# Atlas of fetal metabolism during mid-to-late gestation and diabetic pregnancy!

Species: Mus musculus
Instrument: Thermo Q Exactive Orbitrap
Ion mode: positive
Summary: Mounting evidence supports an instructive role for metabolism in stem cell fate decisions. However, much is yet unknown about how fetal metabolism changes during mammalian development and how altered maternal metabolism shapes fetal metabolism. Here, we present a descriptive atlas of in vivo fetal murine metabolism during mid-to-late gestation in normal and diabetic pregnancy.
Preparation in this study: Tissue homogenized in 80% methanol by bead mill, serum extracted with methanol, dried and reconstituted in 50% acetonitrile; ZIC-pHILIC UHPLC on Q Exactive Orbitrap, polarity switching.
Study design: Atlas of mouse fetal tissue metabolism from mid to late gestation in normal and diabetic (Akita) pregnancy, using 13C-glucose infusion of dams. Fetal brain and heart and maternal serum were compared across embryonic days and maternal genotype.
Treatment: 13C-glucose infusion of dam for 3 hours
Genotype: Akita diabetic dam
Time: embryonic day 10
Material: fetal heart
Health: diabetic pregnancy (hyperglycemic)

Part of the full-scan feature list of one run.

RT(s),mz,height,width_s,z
754,238.1013,5.9e3,20,-
758,157.1696,1.0e5,75,-
758,322.0757,2.6e4,17,-
758,279.1005,7.9e3,484,-
758,216.1591,6.5e3,251,-
758,91.0541,5.9e3,96,-
761,208.1542,5.6e3,306,-
761,227.1382,5.6e3,27,-
765,175.1423,5.6e4,13,-
765,188.0915,7.2e3,312,-
765,100.0395,5.3e3,189,-
765,297.1587,5.3e3,138,-
765,122.0964,4.9e3,34,-
768,113.0710,7.0e3,272,-
768,193.1429,6.5e3,34,-
768,182.1171,5.9e3,190,-
768,198.1485,5.4e3,282,-
768,132.0765,5.1e3,30,-
771,175.1266,7.1e4,37,-
771,175.1819,4.1e4,27,-
771,175.1501,2.4e4,20,-
771,217.1790,1.7e4,566,-
771,238.0911,1.2e4,134,-
771,158.1730,1.0e4,71,-
771,75.0558,1.0e4,34,-
771,164.1360,6.1e3,145,-
771,143.0700,6.0e3,30,-
775,176.1160,2.1e5,27,1
775,386.2055,5.1e4,27,1
775,201.1153,3.8e4,24,-
775,219.1080,3.8e4,27,-
775,212.0746,3.0e4,47,-
775,130.0973,1.4e4,30,-
775,165.0671,1.3e4,374,-
775,185.1166,1.2e4,258,-
775,349.2295,1.1e4,14,-
775,289.1111,8.2e3,20,-
775,200.1831,7.7e3,447,-
775,159.1237,7.7e3,279,-
775,241.0851,4.7e3,58,-
775,279.0929,4.5e3,20,-
778,197.1004,1.9e5,27,1
778,257.1525,1.6e5,27,1
778,139.0176,1.1e5,231,-
778,175.1124,1.0e5,27,-
778,158.0921,7.8e4,27,-
778,219.0822,5.6e4,23,-
778,284.1959,5.2e4,34,1
778,175.1349,4.0e4,24,-
778,180.0440,3.7e4,433,-
778,295.0767,3.1e4,27,-
778,175.1059,2.9e4,20,-
778,212.1163,2.7e4,40,-
778,175.1007,2.6e4,14,-
778,70.0651,2.5e4,17,-
778,179.0632,2.3e4,592,-
778,254.0916,1.8e4,27,-
778,223.0956,1.8e4,579,-
778,171.1373,1.8e4,116,-
778,175.0860,1.6e4,34,-
778,317.0586,1.4e4,24,-
778,237.0806,1.2e4,20,-
778,213.0743,1.1e4,20,-
778,428.2738,9.9e3,27,-
778,179.0901,9.9e3,23,-
778,200.1185,9.4e3,20,-
778,145.0968,8.9e3,316,-
778,130.0497,7.4e3,326,-
778,276.0734,7.4e3,23,-
778,331.0010,6.6e3,196,-
778,157.1081,6.4e3,20,-
778,342.1688,6.0e3,199,-
778,295.1180,5.7e3,17,-
778,285.1797,4.5e3,48,-
778,230.1742,4.5e3,138,-
781,175.1791,5.9e4,27,-
781,175.1083,3.8e4,30,-
781,238.1139,1.9e4,27,-
781,175.1524,1.4e4,31,-
781,300.2007,9.6e3,295,-
781,174.1273,8.7e3,450,-
781,271.2258,8.6e3,299,-
781,235.0974,8.4e3,20,-
781,167.0468,7.4e3,148,-
781,596.2886,7.3e3,334,-
781,197.1530,6.5e3,309,-
781,81.0174,6.4e3,309,-
781,280.9342,6.4e3,94,-
781,123.1167,6.3e3,268,-
781,181.1329,5.3e3,27,-
785,175.1453,1.1e5,27,1
785,212.1304,5.5e4,24,-
785,175.0583,4.9e4,13,-
785,178.9857,9.7e3,382,-
785,137.1322,7.9e3,440,-
785,110.0602,5.2e3,258,-
785,206.1387,5.2e3,203,-
785,210.9622,5.1e3,48,-
785,116.1070,4.8e3,55,-
788,246.9213,8.5e3,131,-
788,190.1435,7.3e3,375,-
788,150.9954,6.6e3,76,-
788,302.9158,5.3e3,70,-
788,91.0541,5.1e3,114,-
792,137.0706,2.6e4,34,-
792,165.0702,6.4e3,20,-
792,212.9506,5.5e3,31,-
792,198.0067,5.4e3,100,-
792,118.0898,5.3e3,58,-
792,245.1489,5.0e3,118,-
792,186.1849,4.9e3,101,-
792,137.0246,4.7e3,124,-
795,255.0968,1.5e4,45,-
795,336.9137,8.4e3,21,-
795,184.9656,7.5e3,97,-
795,202.9572,6.5e3,62,-
795,111.0805,4.6e3,142,-
799,216.1227,5.9e3,316,-
799,201.1231,5.6e3,289,-
799,194.9969,5.0e3,77,-
802,212.1269,7.1e4,35,-
802,212.0551,3.7e4,56,-
802,124.0410,7.4e3,66,-
802,300.9826,5.5e3,152,-
805,212.0638,3.0e4,17,-
805,189.1227,5.0e3,118,-
805,227.1996,4.8e3,97,-
809,101.0599,5.3e3,32,-
809,144.1128,4.5e3,28,-
809,227.1383,4.5e3,25,-
813,211.1164,7.5e3,24,-
813,190.1313,7.0e3,25,-
816,244.9322,7.2e3,114,-
816,199.0962,4.8e3,28,-
816,324.8979,4.7e3,94,-
816,80.0499,4.5e3,63,-
820,242.9495,5.0e3,59,-
820,314.1782,4.7e3,35,-
823,200.9675,5.5e3,108,-
823,118.0905,5.3e3,42,-
827,104.0426,5.0e3,32,-
830,138.0659,4.8e3,162,-
834,300.8431,6.9e3,25,-
834,165.1019,4.6e3,21,-
837,257.9319,3.3e5,28,-
837,274.9584,1.0e5,25,-
837,262.8874,9.8e4,28,-
837,212.1304,6.0e4,66,-
837,279.9138,5.7e4,28,-
837,284.8692,4.6e4,28,-
837,212.1163,1.9e4,32,-
837,325.8954,1.4e4,28,-
837,469.0194,1.1e4,28,-
837,473.9747,8.9e3,21,-
837,360.9048,8.5e3,21,-
837,278.8611,6.7e3,18,-
837,316.9271,5.4e3,21,-
837,388.1952,4.6e3,32,-
837,227.1382,4.6e3,52,-
841,243.1368,1.2e4,213,-
841,306.8510,9.7e3,25,-
841,212.1224,9.5e3,28,-
841,270.1801,9.2e3,176,-
841,344.9276,7.0e3,18,-
841,259.9364,6.2e3,18,-
841,226.1793,5.8e3,238,-
841,323.1688,5.6e3,111,-
841,196.0163,5.5e3,59,-
841,366.9095,4.8e3,17,-
841,495.9561,4.5e3,14,-
844,320.9266,8.0e3,97,-
844,180.0861,7.2e3,292,-
844,171.1723,5.0e3,45,-
848,193.0013,1.2e4,234,-
848,104.0990,4.9e3,97,-
851,201.1120,8.2e3,275,-
858,212.1050,5.7e4,121,-
858,214.1292,5.5e3,24,-
862,337.8978,1.8e5,24,-
862,354.9243,1.3e5,24,-
862,342.8532,4.9e4,28,-
862,359.8797,4.5e4,28,-
862,364.8351,3.6e4,28,-
862,400.8941,1.4e4,24,-
862,405.8490,8.0e3,21,-
862,548.9849,5.5e3,17,-
862,94.0654,5.0e3,216,-
862,113.9637,4.6e3,24,-
865,386.8168,1.0e4,24,-
868,142.1224,7.6e3,326,-
868,124.0410,7.3e3,62,-
868,416.8709,4.5e3,17,-
872,212.0104,3.3e4,27,-
872,212.1390,9.5e3,24,-
875,244.1397,5.1e3,24,-
875,118.0906,4.7e3,45,-
879,154.9898,1.5e4,73,-
879,220.9245,1.4e4,244,-
879,158.9216,1.2e4,261,-
879,198.9050,5.0e3,121,-
